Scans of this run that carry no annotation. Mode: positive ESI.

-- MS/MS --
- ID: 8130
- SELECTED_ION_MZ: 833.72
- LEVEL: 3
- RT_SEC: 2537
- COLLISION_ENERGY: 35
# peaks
562.404 / 225
585.579 / 692
615.317 / 360
616.506 / 272
632.992 / 279
633.645 / 953
634.361 / 525
639.103 / 330
647.071 / 271
708.440 / 3144
709.408 / 478
711.600 / 9999
712.412 / 673
714.560 / 660
717.356 / 291
746.580 / 336
751.553 / 377
760.720 / 465
785.399 / 623
811.298 / 307
824.531 / 547

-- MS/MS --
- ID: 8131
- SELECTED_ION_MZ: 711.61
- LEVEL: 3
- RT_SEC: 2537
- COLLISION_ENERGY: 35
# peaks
302.421 / 4340
346.170 / 1077
389.403 / 1958
390.510 / 1639
394.327 / 2715
411.326 / 1005
429.284 / 3510
439.423 / 1311
446.333 / 1324
447.390 / 3725
475.115 / 3401
488.500 / 1810
489.169 / 843
500.498 / 1164
502.583 / 2331
509.010 / 936
517.546 / 3506
544.460 / 1971
551.491 / 2292
562.372 / 4533
563.102 / 1446
568.338 / 1565
585.760 / 9472
594.797 / 2431
609.611 / 2629
617.272 / 1824
639.137 / 1589
645.551 / 1075
646.618 / 2290
648.029 / 2907
680.444 / 1498
686.689 / 2396
690.612 / 9999
693.633 / 8017
697.698 / 1271
702.300 / 2433

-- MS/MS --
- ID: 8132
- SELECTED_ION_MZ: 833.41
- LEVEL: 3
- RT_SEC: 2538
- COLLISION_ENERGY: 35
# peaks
284.364 / 216
326.146 / 212
389.455 / 315
463.954 / 249
498.447 / 231
562.215 / 341
585.986 / 448
615.463 / 527
633.271 / 741
690.595 / 502
691.682 / 219
702.995 / 477
703.672 / 234
708.347 / 4353
709.621 / 258
711.427 / 9999
712.409 / 202
714.593 / 651
717.184 / 241
751.692 / 235
760.368 / 755
782.405 / 590
810.636 / 252
815.511 / 514

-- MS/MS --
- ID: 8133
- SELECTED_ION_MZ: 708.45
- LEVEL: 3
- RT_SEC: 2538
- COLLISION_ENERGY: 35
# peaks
217.280 / 634
245.157 / 381
264.971 / 400
297.019 / 294
299.284 / 283
328.307 / 467
332.266 / 596
346.283 / 1556
380.064 / 368
385.250 / 840
403.492 / 365
410.964 / 384
439.195 / 1033
442.318 / 1044
446.153 / 875
457.296 / 3088
464.278 / 1053
475.206 / 9999
499.263 / 732
517.377 / 400
518.165 / 1063
526.222 / 1221
527.258 / 453
534.124 / 273
541.434 / 254
544.346 / 4113
562.350 / 8666
579.794 / 1271
586.103 / 704
603.475 / 469
646.626 / 760
672.613 / 1293
673.544 / 343
690.321 / 9350
691.430 / 846
694.192 / 410

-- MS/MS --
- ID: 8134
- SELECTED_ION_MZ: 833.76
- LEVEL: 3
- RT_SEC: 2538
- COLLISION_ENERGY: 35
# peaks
456.555 / 328
562.304 / 243
568.543 / 217
586.486 / 201
633.423 / 1224
634.445 / 357
690.914 / 393
696.427 / 205
702.571 / 1142
703.342 / 301
708.418 / 3271
709.426 / 980
711.648 / 9999
715.537 / 496
717.061 / 622
717.948 / 280
720.916 / 226
726.601 / 292
733.238 / 214
750.776 / 394
751.993 / 365
760.303 / 612
760.940 / 411
784.968 / 424
811.401 / 372
812.601 / 262
814.397 / 276
816.185 / 200
825.224 / 404

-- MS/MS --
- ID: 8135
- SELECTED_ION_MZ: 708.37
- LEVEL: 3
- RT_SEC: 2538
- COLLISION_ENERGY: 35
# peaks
231.059 / 548
234.352 / 557
245.320 / 406
249.429 / 709
295.144 / 223
300.339 / 285
318.374 / 1053
328.123 / 329
332.276 / 374
345.589 / 873
363.553 / 209
377.994 / 215
411.245 / 1324
413.198 / 601
425.309 / 232
429.277 / 251
431.078 / 623
439.239 / 1288
446.404 / 201
447.427 / 380
457.224 / 6059
464.262 / 4133
475.274 / 5707
508.869 / 317
517.108 / 340
526.376 / 2189
544.331 / 6425
545.130 / 427
562.346 / 5917
611.449 / 242
654.391 / 551
672.504 / 743
690.377 / 9999
691.254 / 768
694.044 / 372

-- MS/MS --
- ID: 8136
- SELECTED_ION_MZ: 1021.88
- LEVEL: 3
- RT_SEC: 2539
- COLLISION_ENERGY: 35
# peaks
512.273 / 1847
575.436 / 1389
744.669 / 1494
770.233 / 1755
780.607 / 1360
782.838 / 1664
791.570 / 1400
794.907 / 3130
810.509 / 1557
819.599 / 4743
876.484 / 2168
900.523 / 2292
902.430 / 1488
907.631 / 1516
908.282 / 2898
916.667 / 3440
917.325 / 3759
922.224 / 2037
926.012 / 2147
928.049 / 1865
929.538 / 1424
931.999 / 1710
940.090 / 3166
951.524 / 3596
956.503 / 2954
957.790 / 4008
965.031 / 5742
965.755 / 8564
969.615 / 2517
972.379 / 2202
998.858 / 5297
1000.222 / 1328
1004.295 / 9999
1007.562 / 7260
1008.224 / 9355
1012.585 / 1781

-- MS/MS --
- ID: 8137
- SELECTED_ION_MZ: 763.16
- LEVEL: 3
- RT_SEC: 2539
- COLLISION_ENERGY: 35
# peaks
292.236 / 366
338.965 / 492
387.285 / 813
437.472 / 371
502.438 / 537
512.465 / 383
547.276 / 698
550.391 / 701
560.810 / 1473
567.502 / 485
568.450 / 2612
569.625 / 422
584.465 / 350
594.263 / 755
601.714 / 475
625.023 / 1327
625.690 / 399
640.617 / 534
641.400 / 585
648.785 / 2024
649.879 / 467
658.141 / 1074
692.843 / 1694
706.672 / 9999
713.678 / 1053
714.364 / 869
715.083 / 991
719.663 / 397
724.561 / 945
740.340 / 731
741.150 / 542
745.763 / 741
748.902 / 1965
749.742 / 970
754.293 / 2719
755.156 / 402

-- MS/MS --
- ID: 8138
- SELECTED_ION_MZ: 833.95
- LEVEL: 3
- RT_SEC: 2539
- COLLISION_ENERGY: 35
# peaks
245.273 / 418
452.607 / 290
464.330 / 515
465.063 / 385
470.129 / 313
562.201 / 492
586.476 / 1293
604.247 / 671
616.469 / 526
617.347 / 236
629.464 / 319
633.494 / 1234
638.872 / 425
666.829 / 249
690.304 / 652
700.131 / 652
703.132 / 1105
703.903 / 288
708.443 / 4436
709.399 / 2229
711.500 / 8149
712.189 / 9999
713.217 / 343
714.436 / 303
715.468 / 506
717.374 / 1726
747.461 / 246
760.501 / 347
761.577 / 1808
784.762 / 698
786.194 / 537
800.598 / 307
802.068 / 559
807.700 / 942
811.548 / 644
824.833 / 396

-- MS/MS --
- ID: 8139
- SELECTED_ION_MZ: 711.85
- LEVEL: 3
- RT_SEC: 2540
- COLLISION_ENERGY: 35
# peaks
226.225 / 2778
234.117 / 2717
302.128 / 6528
346.397 / 4614
389.318 / 3872
411.282 / 1416
429.388 / 2837
431.128 / 1940
440.123 / 3569
446.178 / 1904
464.219 / 2051
475.118 / 2971
489.546 / 1588
500.218 / 1682
518.287 / 2710
545.658 / 1942
551.504 / 1647
553.618 / 3364
562.432 / 5048
572.587 / 1523
581.116 / 2890
585.635 / 3713
586.554 / 1468
587.261 / 1570
604.456 / 1313
621.719 / 1323
629.411 / 3508
638.920 / 3842
648.048 / 2483
690.452 / 9999
691.778 / 1463
693.668 / 4707
694.323 / 2571
696.494 / 3300
697.385 / 1783
703.149 / 8383

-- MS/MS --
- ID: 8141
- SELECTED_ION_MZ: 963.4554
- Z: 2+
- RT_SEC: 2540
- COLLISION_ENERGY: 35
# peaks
585.480 / 333
702.600 / 401
708.383 / 4997
709.434 / 1023
711.616 / 5605
713.852 / 332
714.465 / 989
715.561 / 356
825.223 / 311
833.710 / 9999
837.375 / 1521
838.529 / 598
846.938 / 381
875.468 / 2026
876.517 / 560
881.777 / 532
890.649 / 886
893.577 / 695
945.409 / 459
946.129 / 435
1033.539 / 2964
1034.510 / 1261
1071.374 / 530
1072.566 / 353
1089.634 / 679
1090.490 / 355
1196.485 / 1255
1197.541 / 415
1200.541 / 2263
1201.627 / 920
1218.588 / 3418
1219.617 / 1355
1421.709 / 2092
1422.736 / 1279
1463.703 / 348
1693.725 / 321

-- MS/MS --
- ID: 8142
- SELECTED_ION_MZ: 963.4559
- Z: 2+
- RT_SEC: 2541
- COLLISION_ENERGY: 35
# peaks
505.295 / 289
585.491 / 523
690.422 / 316
702.452 / 305
708.463 / 6157
711.437 / 4936
714.502 / 2046
716.931 / 247
829.728 / 504
833.518 / 9999
837.343 / 1949
838.084 / 266
847.062 / 299
857.578 / 296
875.585 / 2715
881.495 / 464
890.439 / 1257
893.455 / 1678
940.440 / 280
945.602 / 1219
1033.460 / 4895
1071.628 / 728
1089.559 / 1369
1188.859 / 296
1196.559 / 1184
1200.496 / 3447
1218.573 / 4594
1421.779 / 3772
1462.734 / 290
1545.542 / 275
1563.769 / 320
1674.738 / 391
1692.862 / 720
1761.940 / 348
1770.585 / 314
1916.571 / 279

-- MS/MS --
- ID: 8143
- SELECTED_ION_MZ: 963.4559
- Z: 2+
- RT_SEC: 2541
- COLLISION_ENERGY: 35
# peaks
586.393 / 545
708.411 / 8056
709.440 / 1996
711.447 / 4267
712.158 / 3913
714.493 / 2412
715.479 / 590
829.409 / 608
833.507 / 7885
834.167 / 9999
837.526 / 2275
838.519 / 755
847.177 / 975
875.485 / 2232
876.475 / 865
890.482 / 626
891.196 / 911
893.485 / 1631
894.452 / 782
945.698 / 1179
1033.474 / 4841
1034.522 / 2524
1071.521 / 677
1089.592 / 1396
1090.607 / 687
1196.563 / 1686
1197.658 / 695
1200.574 / 2473
1201.563 / 1434
1218.589 / 4704
1219.619 / 2622
1421.752 / 3801
1422.690 / 2286
1423.830 / 934
1675.771 / 692
1843.204 / 687

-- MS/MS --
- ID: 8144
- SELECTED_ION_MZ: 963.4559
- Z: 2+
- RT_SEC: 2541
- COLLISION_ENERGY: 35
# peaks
708.423 / 5117
709.392 / 3112
710.507 / 602
711.820 / 5322
712.472 / 1450
714.498 / 1035
715.534 / 1090
833.926 / 9999
834.709 / 4484
837.341 / 1321
838.442 / 1055
847.576 / 1112
875.566 / 1672
876.547 / 1623
891.156 / 1648
893.492 / 835
894.455 / 1185
946.216 / 1631
1033.462 / 3313
1034.468 / 3044
1035.508 / 746
1069.360 / 735
1070.430 / 678
1090.734 / 986
1196.564 / 837
1197.602 / 1501
1200.537 / 1143
1201.638 / 1994
1202.579 / 944
1218.654 / 1283
1219.628 / 3569
1220.736 / 1084
1353.066 / 1142
1421.675 / 1157
1422.705 / 3205
1423.716 / 1185

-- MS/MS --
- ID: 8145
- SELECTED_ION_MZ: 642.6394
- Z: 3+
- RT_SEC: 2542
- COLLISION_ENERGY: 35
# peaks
234.064 / 731
261.039 / 717
345.972 / 666
354.674 / 575
487.083 / 2066
536.062 / 1549
545.450 / 1627
550.243 / 2124
556.181 / 2363
600.894 / 4213
609.820 / 1819
610.439 / 1022
624.759 / 1050
630.847 / 7553
702.484 / 1069
708.385 / 4047
711.642 / 6137
714.573 / 622
717.216 / 1014
760.631 / 709
824.768 / 1763
829.136 / 1361
833.666 / 9999
837.606 / 2597
838.419 / 1354
846.855 / 2993
847.470 / 2912
881.410 / 1759
882.132 / 1085
890.632 / 9516
1200.595 / 1057
1218.688 / 659
1845.103 / 990
1865.503 / 629
1886.406 / 870
1914.305 / 699

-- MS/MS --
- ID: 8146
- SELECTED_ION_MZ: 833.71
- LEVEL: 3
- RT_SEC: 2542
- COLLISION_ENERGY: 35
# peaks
516.638 / 366
585.426 / 961
586.534 / 280
615.404 / 962
633.392 / 1118
634.188 / 223
638.323 / 340
689.945 / 336
702.327 / 232
702.958 / 834
708.527 / 3593
709.487 / 549
711.404 / 9999
712.099 / 4182
714.718 / 1385
717.156 / 569
747.127 / 349
760.626 / 621
768.849 / 322
785.467 / 530
824.704 / 402

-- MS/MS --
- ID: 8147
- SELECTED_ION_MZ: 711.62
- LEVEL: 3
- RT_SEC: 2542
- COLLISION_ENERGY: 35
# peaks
226.227 / 2937
275.221 / 2479
321.566 / 2073
344.984 / 1057
353.414 / 2171
362.818 / 1150
371.424 / 1891
385.696 / 2201
389.253 / 2293
431.051 / 965
440.151 / 1638
457.046 / 3166
475.110 / 1578
489.261 / 4123
498.830 / 1131
501.333 / 1836
513.402 / 1639
518.401 / 1886
544.410 / 966
552.292 / 2054
562.224 / 9999
585.654 / 4160
586.478 / 1546
594.835 / 2795
598.776 / 1103
618.632 / 1284
621.186 / 2024
627.220 / 2514
638.594 / 1886
645.615 / 1060
686.279 / 3352
690.238 / 8793
693.784 / 3296
694.451 / 2064
702.163 / 2754
702.912 / 4028

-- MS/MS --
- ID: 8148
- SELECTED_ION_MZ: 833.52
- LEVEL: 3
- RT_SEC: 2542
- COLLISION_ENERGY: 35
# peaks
326.256 / 255
408.532 / 227
585.495 / 348
589.481 / 318
591.968 / 221
615.296 / 689
633.310 / 1012
702.507 / 1999
708.427 / 3740
711.508 / 9999
714.301 / 592
716.977 / 627
733.454 / 236
760.371 / 1230
769.567 / 300
784.936 / 331
800.369 / 256
801.404 / 283
802.566 / 384
811.348 / 200
815.658 / 991

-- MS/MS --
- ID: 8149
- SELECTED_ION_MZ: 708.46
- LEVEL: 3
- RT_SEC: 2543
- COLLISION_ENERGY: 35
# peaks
234.242 / 473
245.155 / 730
263.048 / 663
310.162 / 337
318.121 / 539
327.962 / 878
333.271 / 723
345.665 / 499
346.343 / 449
378.263 / 755
388.236 / 1133
410.180 / 310
411.116 / 486
429.384 / 485
431.352 / 284
439.205 / 1339
443.310 / 817
446.461 / 1144
457.324 / 2995
464.128 / 1753
475.317 / 6772
482.641 / 487
508.537 / 561
526.271 / 345
543.638 / 668
544.463 / 4487
562.418 / 5063
579.221 / 453
580.327 / 495
586.337 / 345
604.546 / 829
673.112 / 747
673.718 / 311
678.057 / 536
690.362 / 9999
691.444 / 1099

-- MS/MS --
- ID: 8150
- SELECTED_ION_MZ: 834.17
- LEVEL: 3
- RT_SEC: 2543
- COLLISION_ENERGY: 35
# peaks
586.596 / 272
615.504 / 383
633.387 / 864
699.133 / 263
702.464 / 497
708.443 / 2240
709.465 / 543
711.650 / 9999
712.711 / 470
714.738 / 399
715.466 / 233
751.582 / 249
760.793 / 268
824.562 / 334
825.241 / 351

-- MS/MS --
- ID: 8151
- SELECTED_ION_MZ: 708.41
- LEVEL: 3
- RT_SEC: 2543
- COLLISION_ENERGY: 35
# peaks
231.230 / 376
234.414 / 299
295.945 / 297
318.126 / 884
328.342 / 717
345.222 / 205
346.300 / 673
393.615 / 238
402.069 / 354
411.232 / 672
428.828 / 257
431.480 / 904
439.219 / 1714
446.729 / 850
457.271 / 784
464.317 / 1644
475.293 / 2925
509.261 / 429
516.557 / 370
517.214 / 474
526.447 / 672
544.409 / 4055
562.315 / 4296
575.263 / 311
611.400 / 788
636.506 / 258
637.504 / 264
655.492 / 547
672.526 / 612
673.368 / 1323
690.467 / 9999
691.540 / 911

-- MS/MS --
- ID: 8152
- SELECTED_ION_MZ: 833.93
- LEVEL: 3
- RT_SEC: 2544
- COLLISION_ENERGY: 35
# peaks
615.443 / 308
616.299 / 220
633.440 / 773
634.474 / 205
691.033 / 223
702.935 / 773
708.387 / 1732
709.594 / 662
711.836 / 9999
712.533 / 1128
714.657 / 749
715.603 / 394
717.305 / 642
718.201 / 290
752.286 / 421
761.036 / 421
785.334 / 377
800.201 / 402
802.593 / 229
815.917 / 534
816.669 / 355
824.611 / 228

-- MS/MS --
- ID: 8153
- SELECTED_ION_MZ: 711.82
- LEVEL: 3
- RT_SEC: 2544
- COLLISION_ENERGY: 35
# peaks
226.218 / 3257
234.341 / 1892
380.272 / 2632
389.207 / 9999
438.970 / 2379
447.372 / 4870
457.390 / 4611
475.021 / 1924
489.337 / 5097
490.121 / 2337
509.440 / 4616
515.641 / 2146
544.392 / 8886
554.467 / 4191
562.533 / 3889
563.317 / 3498
572.798 / 2308
585.533 / 4655
586.393 / 9071
595.312 / 2055
597.302 / 1926
617.378 / 2951
627.346 / 1758
628.751 / 2240
639.015 / 7035
646.619 / 3508
647.680 / 3589
655.482 / 2822
686.924 / 5317
689.420 / 3737
691.489 / 9027
692.756 / 2355
693.895 / 6747
696.480 / 3076
697.661 / 2739
702.696 / 7821

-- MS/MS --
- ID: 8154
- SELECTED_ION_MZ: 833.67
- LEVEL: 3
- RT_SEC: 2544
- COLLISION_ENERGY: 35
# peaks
389.097 / 214
475.228 / 209
516.433 / 289
558.351 / 230
564.116 / 272
615.592 / 618
629.794 / 594
633.594 / 680
634.820 / 669
702.717 / 1860
703.422 / 339
704.111 / 280
707.895 / 685
708.528 / 4663
709.535 / 905
711.595 / 9999
714.753 / 423
717.072 / 533
751.636 / 315
753.409 / 297
760.827 / 1462
776.667 / 502
785.640 / 457
800.615 / 230
824.832 / 484

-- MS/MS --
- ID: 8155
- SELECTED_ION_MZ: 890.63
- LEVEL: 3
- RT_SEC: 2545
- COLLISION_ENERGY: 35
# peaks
326.108 / 1229
342.150 / 2024
356.135 / 1291
390.206 / 1474
453.070 / 3559
505.548 / 5346
562.605 / 2038
585.328 / 2060
590.255 / 1783
686.534 / 1722
703.916 / 4526
714.335 / 9999
733.376 / 2206
759.586 / 7270
760.561 / 3554
761.214 / 1594
768.219 / 1655
774.026 / 3918
782.780 / 2456
788.782 / 1355
809.050 / 2759
820.511 / 1535
822.479 / 3408
825.863 / 6850
826.557 / 1352
829.568 / 5566
842.326 / 6669
845.632 / 1290
852.607 / 2456
861.674 / 2490
868.147 / 2451
869.596 / 2754
872.559 / 7260
875.463 / 2514
876.641 / 3066
881.527 / 3750

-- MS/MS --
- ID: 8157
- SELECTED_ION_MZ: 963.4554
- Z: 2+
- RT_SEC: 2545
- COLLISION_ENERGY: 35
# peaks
690.586 / 432
708.372 / 5834
709.487 / 1306
711.619 / 5483
714.558 / 1355
829.608 / 456
833.713 / 9999
837.361 / 1288
838.180 / 598
875.456 / 2064
876.343 / 420
890.460 / 864
891.080 / 410
893.455 / 987
894.477 / 417
945.483 / 500
946.146 / 735
1033.514 / 3672
1034.502 / 1074
1071.530 / 394
1089.577 / 1258
1196.548 / 1206
1197.722 / 429
1200.510 / 1990
1201.547 / 800
1218.583 / 3706
1219.613 / 1949
1421.710 / 3642
1422.717 / 1421
1462.816 / 406
1674.735 / 418
1807.607 / 539
1885.611 / 612
1910.247 / 511
1919.100 / 418
1924.001 / 692

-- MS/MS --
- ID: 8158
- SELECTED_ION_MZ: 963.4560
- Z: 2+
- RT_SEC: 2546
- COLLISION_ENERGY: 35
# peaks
505.157 / 460
562.302 / 322
585.238 / 256
690.449 / 398
708.370 / 6327
711.435 / 4995
712.193 / 320
714.476 / 1527
760.633 / 285
829.381 / 379
833.524 / 9999
837.451 / 2104
847.210 / 441
875.486 / 1947
881.520 / 427
890.477 / 1050
893.557 / 1537
945.623 / 991
1015.434 / 341
1033.507 / 4170
1071.593 / 658
1089.511 / 1153
1188.525 / 260
1196.621 / 1128
1200.492 / 2448
1218.579 / 4641
1421.805 / 3786
1462.731 / 533
1674.764 / 781
1692.884 / 556
1857.932 / 307
1893.481 / 2231
1899.744 / 655
1905.950 / 1763
1911.473 / 264
1919.624 / 900

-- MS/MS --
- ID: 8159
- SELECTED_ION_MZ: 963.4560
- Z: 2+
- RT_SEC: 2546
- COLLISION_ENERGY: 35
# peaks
708.386 / 5405
709.475 / 1620
711.727 / 5790
712.600 / 460
714.476 / 1335
715.520 / 459
824.828 / 466
833.773 / 9999
834.539 / 1305
837.421 / 1023
838.222 / 1097
875.468 / 1514
876.420 / 891
890.718 / 1229
893.471 / 984
894.513 / 643
911.153 / 617
945.748 / 931
1033.444 / 2881
1034.542 / 1609
1069.508 / 491
1071.572 / 526
1089.581 / 665
1196.505 / 926
1197.581 / 528
1200.576 / 2292
1201.588 / 1018
1218.596 / 2968
1219.593 / 1443
1220.722 / 501
1421.687 / 2021
1422.797 / 1601
1423.754 / 478
1693.090 / 440
1887.866 / 519
1901.448 / 547

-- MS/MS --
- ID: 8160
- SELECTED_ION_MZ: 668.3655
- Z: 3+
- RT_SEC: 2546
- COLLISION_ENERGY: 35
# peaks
577.665 / 361
587.283 / 2937
615.666 / 369
624.917 / 9955
653.401 / 224
707.010 / 376
771.289 / 700
806.491 / 984
807.098 / 606
880.214 / 9999
936.889 / 7861
937.768 / 328
1870.321 / 313
1910.486 / 464
1920.559 / 477
1922.057 / 466
1957.906 / 893
1967.314 / 209
1973.089 / 660
1977.870 / 511
1978.568 / 227
1993.168 / 201
1994.118 / 354
1996.655 / 1426
1999.958 / 259

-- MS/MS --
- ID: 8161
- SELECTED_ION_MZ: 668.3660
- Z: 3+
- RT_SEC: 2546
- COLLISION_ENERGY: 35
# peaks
538.243 / 377
577.763 / 261
587.095 / 2636
615.425 / 392
624.805 / 9955
625.718 / 281
656.524 / 219
707.055 / 316
771.037 / 551
787.429 / 201
806.549 / 1514
880.149 / 9999
936.670 / 7826
1887.577 / 413
1911.938 / 435
1918.677 / 222
1933.109 / 241
1935.927 / 235
1947.573 / 301
1952.240 / 237
1955.125 / 539
1963.562 / 306
1969.768 / 228
1980.078 / 297
1981.687 / 3086
1983.108 / 290
1983.955 / 254
1986.497 / 463
1990.837 / 369
1992.165 / 409
1996.340 / 231
1997.217 / 279

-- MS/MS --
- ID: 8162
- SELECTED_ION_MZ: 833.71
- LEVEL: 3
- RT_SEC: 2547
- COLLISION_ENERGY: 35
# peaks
447.079 / 269
585.546 / 305
633.346 / 778
652.894 / 463
690.565 / 228
702.455 / 351
708.390 / 1769
709.395 / 343
711.584 / 9999
714.635 / 456
715.703 / 391
738.045 / 244
751.983 / 508
769.479 / 228
782.921 / 208
802.350 / 310
816.062 / 305

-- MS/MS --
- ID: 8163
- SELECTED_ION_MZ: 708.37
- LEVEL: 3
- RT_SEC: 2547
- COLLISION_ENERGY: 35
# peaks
217.149 / 1037
244.988 / 1092
248.939 / 432
264.415 / 679
300.236 / 485
327.097 / 798
328.232 / 1412
333.250 / 321
345.739 / 950
379.348 / 850
380.145 / 430
388.220 / 349
410.169 / 1429
428.030 / 665
439.111 / 3054
446.245 / 399
447.171 / 1369
456.800 / 972
457.459 / 2553
464.211 / 1948
475.213 / 4919
499.260 / 624
517.263 / 485
525.291 / 539
526.225 / 1025
534.706 / 691
544.368 / 4704
562.407 / 6967
563.297 / 967
579.180 / 674
599.600 / 292
611.683 / 834
662.020 / 614
672.574 / 2346
673.471 / 1395
690.355 / 9999

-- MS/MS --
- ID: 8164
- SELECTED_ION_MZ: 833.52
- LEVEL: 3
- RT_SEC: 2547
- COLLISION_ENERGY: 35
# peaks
374.216 / 233
439.373 / 258
474.970 / 270
586.133 / 336
593.291 / 362
615.313 / 781
633.342 / 467
656.343 / 228
690.522 / 429
702.571 / 1330
703.179 / 348
708.402 / 2201
711.519 / 9999
714.620 / 878
751.680 / 539
760.486 / 861
769.759 / 485
801.314 / 245
816.067 / 736

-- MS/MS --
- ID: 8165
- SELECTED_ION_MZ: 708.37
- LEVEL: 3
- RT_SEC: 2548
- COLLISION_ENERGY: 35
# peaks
233.902 / 708
245.034 / 752
296.754 / 601
318.140 / 1230
346.258 / 1504
354.313 / 329
385.756 / 788
397.049 / 525
411.187 / 832
413.005 / 400
415.187 / 937
429.253 / 1330
431.586 / 692
439.216 / 1525
443.336 / 298
446.315 / 1974
447.011 / 1161
457.190 / 2920
464.310 / 1638
475.318 / 5810
481.018 / 651
508.245 / 332
509.343 / 310
517.302 / 344
525.184 / 367
526.299 / 1181
534.308 / 791
544.338 / 5468
562.287 / 5722
611.667 / 440
654.136 / 365
672.113 / 507
673.388 / 2749
690.364 / 9999
691.158 / 728
694.221 / 1708

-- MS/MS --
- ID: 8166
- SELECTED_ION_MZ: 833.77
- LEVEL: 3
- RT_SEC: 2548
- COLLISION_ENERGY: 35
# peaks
389.557 / 383
464.385 / 254
633.218 / 929
634.467 / 951
655.925 / 509
673.421 / 269
702.460 / 533
703.366 / 300
708.424 / 2778
709.527 / 642
711.659 / 9999
712.704 / 366
714.777 / 266
715.538 / 572
716.991 / 1269
717.720 / 555
744.113 / 277
760.366 / 429
800.684 / 226
811.660 / 208
824.677 / 470
825.568 / 229

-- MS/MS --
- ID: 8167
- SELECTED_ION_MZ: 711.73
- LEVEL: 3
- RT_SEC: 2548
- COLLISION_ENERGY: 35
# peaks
234.291 / 1283
260.972 / 1988
319.024 / 1898
356.040 / 1605
367.377 / 2588
389.115 / 3674
439.428 / 1354
464.427 / 4702
475.407 / 4348
476.403 / 1435
488.653 / 1538
516.189 / 2407
525.900 / 2900
535.451 / 1572
539.813 / 2636
545.459 / 1824
560.436 / 2739
585.394 / 9999
586.284 / 4406
587.204 / 1647
594.723 / 2462
595.561 / 2778
611.255 / 1714
617.506 / 1243
627.330 / 5205
644.332 / 2029
646.475 / 1249
671.614 / 2990
674.394 / 1282
686.384 / 1207
690.011 / 5580
690.744 / 2707
696.393 / 2627
697.262 / 3437
702.376 / 8642
703.116 / 1968

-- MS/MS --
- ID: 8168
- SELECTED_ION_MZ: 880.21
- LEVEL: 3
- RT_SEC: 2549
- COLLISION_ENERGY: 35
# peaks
346.981 / 241
492.098 / 233
517.471 / 516
568.917 / 303
629.542 / 232
644.502 / 305
669.897 / 270
699.073 / 230
717.927 / 374
740.797 / 265
741.615 / 554
750.158 / 1402
757.584 / 419
771.785 / 230
774.837 / 476
780.683 / 342
797.645 / 228
798.580 / 615
799.890 / 334
807.200 / 237
809.360 / 316
814.142 / 433
816.393 / 422
821.711 / 426
826.042 / 460
830.784 / 1201
839.599 / 2041
840.201 / 458
848.275 / 9999
849.388 / 327
855.567 / 425
856.830 / 263
858.003 / 853
862.741 / 785
866.568 / 1101
871.257 / 608

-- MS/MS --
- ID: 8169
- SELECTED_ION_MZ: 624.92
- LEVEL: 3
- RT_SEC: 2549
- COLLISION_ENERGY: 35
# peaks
260.984 / 1144
281.259 / 275
299.275 / 1103
300.485 / 312
339.341 / 305
364.785 / 290
413.974 / 274
427.813 / 1391
452.778 / 320
460.383 / 395
491.974 / 732
499.667 / 334
503.334 / 238
527.763 / 1168
532.489 / 200
533.901 / 252
538.096 / 933
545.435 / 277
557.957 / 289
559.482 / 579
568.299 / 4433
570.451 / 898
572.827 / 870
576.324 / 629
578.198 / 655
582.086 / 2145
585.923 / 1958
587.087 / 3264
591.904 / 5746
597.456 / 360
601.215 / 1566
606.232 / 1103
609.998 / 3078
613.182 / 1650
613.925 / 796
615.662 / 9999

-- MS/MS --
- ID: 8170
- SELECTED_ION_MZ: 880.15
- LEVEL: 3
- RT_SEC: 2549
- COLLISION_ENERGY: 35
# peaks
410.361 / 389
621.892 / 301
625.581 / 405
645.648 / 438
683.047 / 314
699.285 / 581
701.000 / 385
718.128 / 1218
731.240 / 1070
741.385 / 621
742.029 / 341
750.069 / 1042
757.561 / 1061
766.311 / 286
771.257 / 879
774.765 / 318
780.474 / 588
806.758 / 559
821.916 / 327
823.250 / 297
825.311 / 278
827.428 / 377
830.561 / 2629
834.227 / 647
839.131 / 2243
840.031 / 825
844.657 / 662
848.175 / 9999
849.175 / 536
854.574 / 289
856.926 / 731
857.817 / 864
858.614 / 287
862.326 / 783
865.960 / 803
871.104 / 1437

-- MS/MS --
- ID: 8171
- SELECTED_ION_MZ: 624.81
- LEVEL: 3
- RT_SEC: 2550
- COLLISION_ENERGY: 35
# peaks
233.162 / 360
282.437 / 606
299.300 / 1177
327.396 / 272
379.526 / 547
382.538 / 618
412.256 / 604
414.865 / 746
427.936 / 270
492.014 / 1328
495.386 / 452
497.263 / 377
528.801 / 1426
531.884 / 869
538.168 / 955
552.450 / 785
557.712 / 370
559.341 / 1543
568.027 / 2285
570.466 / 876
571.624 / 795
575.722 / 1714
577.914 / 1023
582.172 / 902
585.861 / 873
587.067 / 5014
587.784 / 750
591.959 / 4587
592.739 / 1525
594.071 / 933
599.989 / 446
600.947 / 2174
602.328 / 504
609.713 / 4438
613.073 / 1090
615.455 / 9999

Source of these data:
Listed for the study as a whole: food metagenome, blank sample
Mass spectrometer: LTQ-FT (Thermo Fisher Scientific)
Sample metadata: food: Yogurt; organism: food metagenome
Dataset: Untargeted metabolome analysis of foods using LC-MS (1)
